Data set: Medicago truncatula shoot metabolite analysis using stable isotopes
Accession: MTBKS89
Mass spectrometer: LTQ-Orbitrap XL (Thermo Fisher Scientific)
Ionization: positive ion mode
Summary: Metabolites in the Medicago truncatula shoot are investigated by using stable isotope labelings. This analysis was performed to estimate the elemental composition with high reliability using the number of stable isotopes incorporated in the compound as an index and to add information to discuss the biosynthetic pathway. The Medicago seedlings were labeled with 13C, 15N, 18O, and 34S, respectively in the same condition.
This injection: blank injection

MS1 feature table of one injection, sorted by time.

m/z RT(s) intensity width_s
650.594 3396 1.1e4 21
730.584 3396 1.1e4 43
529.227 3396 1.1e4 113
495.221 3396 1.0e4 23
684.542 3396 1.0e4 36
485.273 3396 9.8e3 27
404.229 3396 9.4e3 25
927.269 3396 9.3e3 27
612.194 3399 3.2e4 56
697.554 3399 2.6e4 186
615.958 3399 1.8e4 23
618.436 3399 1.5e4 15
526.287 3399 1.3e4 19
666.641 3399 1.2e4 76
416.198 3399 1.2e4 30
671.362 3399 1.0e4 51
614.189 3399 1.0e4 53
484.276 3399 1.0e4 61
1220.345 3399 9.7e3 21
479.263 3399 9.3e3 19
614.599 3401 1.1e4 40
523.289 3401 1.1e4 34
734.543 3401 9.7e3 40
593.443 3403 2.3e4 19
715.353 3403 1.2e4 36
464.359 3403 1.0e4 49
804.689 3403 9.5e3 8
615.456 3405 2.8e4 23
336.327 3405 2.0e4 17
617.934 3405 1.7e4 23
409.221 3405 1.6e4 387
717.609 3405 1.3e4 85
641.316 3405 1.3e4 40
596.423 3405 1.2e4 13
649.341 3405 1.1e4 15
693.510 3405 1.0e4 13
530.266 3407 1.1e4 19
643.589 3407 1.0e4 13
313.162 3407 1.0e4 21
696.528 3409 2.6e4 124
